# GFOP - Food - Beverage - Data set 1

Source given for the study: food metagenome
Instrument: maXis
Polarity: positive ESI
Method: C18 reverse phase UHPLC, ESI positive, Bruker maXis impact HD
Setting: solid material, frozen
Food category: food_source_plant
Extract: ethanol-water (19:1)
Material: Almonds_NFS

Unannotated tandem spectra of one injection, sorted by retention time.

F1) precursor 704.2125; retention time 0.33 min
145.0491	0.088
163.0599	0.059
185.0408	0.051
200.0437	0.058
203.0533	0.063
272.0644	0.084
281.0700	0.315
362.0969	0.298
365.1053	1.000
366.1093	0.111

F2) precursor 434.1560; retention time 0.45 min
85.0296	0.145
97.0297	0.077
127.0417	0.085
145.0493	0.143
155.0480	0.115
227.0676	1.000
236.0759	0.089
275.1089	0.361
279.0398	0.094
309.0852	0.090

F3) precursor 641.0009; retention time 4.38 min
333.0628	1.000
334.0648	0.105
602.0190	0.110

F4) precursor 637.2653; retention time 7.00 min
391.0320	0.048
457.2050	0.168
457.7061	0.050
475.2129	1.000
476.2171	0.204
493.2245	0.119
637.2677	0.383

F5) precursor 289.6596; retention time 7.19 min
104.1069	0.426
112.9893	0.197
125.0006	0.262
131.0011	0.322
139.0322	0.191
180.9556	0.205
184.0733	1.000
198.9662	0.343
216.9788	0.279
256.0033	0.242

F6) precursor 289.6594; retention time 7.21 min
86.0974	0.196
104.1074	0.361
112.9915	0.263
131.0022	0.216
172.9521	0.164
184.0739	1.000
198.9687	0.254
214.9411	0.258
228.9799	0.208
256.0044	0.438

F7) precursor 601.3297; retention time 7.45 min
155.0106	0.154
267.2625	0.052
335.0728	0.052
341.3045	1.000
342.3071	0.226

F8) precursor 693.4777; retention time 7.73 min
184.0740	0.109
513.3483	0.080
549.4137	0.045
693.4752	1.000

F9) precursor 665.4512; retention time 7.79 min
184.0735	1.000
185.0768	0.056
622.0320	0.121
665.4462	0.126

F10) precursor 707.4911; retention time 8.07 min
291.2365	0.020
707.4913	1.000

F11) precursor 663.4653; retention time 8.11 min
184.0700	0.016
622.0287	0.014
663.4658	1.000

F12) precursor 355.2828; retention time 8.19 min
247.0857	0.123
263.2364	0.036
355.2824	1.000

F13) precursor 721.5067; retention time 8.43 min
184.0730	0.039
577.5255	0.067
603.5353	0.066
625.5291	0.039
719.4673	0.043
721.5097	1.000

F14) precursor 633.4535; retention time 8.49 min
353.2673	0.099
633.4553	1.000

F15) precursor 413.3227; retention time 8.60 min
124.9988	0.057
337.2030	0.044
339.2176	0.172
340.2246	0.066
357.2323	0.126
413.3245	1.000

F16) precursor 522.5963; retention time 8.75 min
184.0742	0.041
270.3139	0.069
522.5966	1.000

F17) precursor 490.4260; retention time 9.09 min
165.0905	1.000
166.0918	0.072
184.0733	0.049
242.2821	0.048

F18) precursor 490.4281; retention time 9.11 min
165.0901	1.000
166.0926	0.169
205.1215	0.057
242.2837	0.051

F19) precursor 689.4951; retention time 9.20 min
353.2343	0.027
409.2554	0.029
689.4976	1.000

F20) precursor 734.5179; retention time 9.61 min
184.0728	0.344
277.2169	0.059
339.2730	0.061
552.5038	0.080
573.4898	0.224
574.4948	0.069
575.4953	0.061
590.4929	0.068
731.5068	0.061
734.5172	1.000

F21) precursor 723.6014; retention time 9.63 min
184.0737	0.179
601.5152	0.030
603.5118	0.025
623.5002	0.023
625.5176	0.054
720.4811	0.023
721.4742	0.048
723.6017	1.000

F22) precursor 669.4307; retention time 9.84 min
575.5054	0.111
646.4135	0.053
646.9359	0.044
667.4043	0.219
669.4285	1.000

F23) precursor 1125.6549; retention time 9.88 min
845.3920	0.020
1122.6556	0.018
1125.6556	1.000

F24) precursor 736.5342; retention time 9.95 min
117.0910	0.006
184.0706	0.007
733.5298	0.006
736.5333	1.000

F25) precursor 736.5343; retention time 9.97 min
108.0861	0.008
184.0721	0.009
482.3126	0.007
733.5204	0.006
736.5333	1.000

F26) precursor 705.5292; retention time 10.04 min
184.0739	0.175
367.2529	0.033
423.2704	0.048
604.5360	0.112
605.5449	0.078
606.5424	0.023
705.5311	1.000

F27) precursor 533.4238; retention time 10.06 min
256.2628	1.000
262.2525	0.994
307.2674	0.584
531.4001	0.371
533.4244	0.460

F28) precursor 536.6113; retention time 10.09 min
256.2625	0.210
282.2789	0.059
307.2613	0.082
536.6122	1.000

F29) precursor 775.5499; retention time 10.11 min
117.0908	0.149
175.1335	0.136
184.0733	1.000
389.2461	0.136
447.2907	0.140
621.4227	0.175
631.5646	0.377
632.5646	0.164
679.4655	0.127
737.5063	0.137

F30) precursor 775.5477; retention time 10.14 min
175.1349	0.125
184.0727	1.000
185.0765	0.094
389.2498	0.150
447.2889	0.173
505.3396	0.164
563.3801	0.175
605.5492	0.099
631.5673	0.225
632.5695	0.119
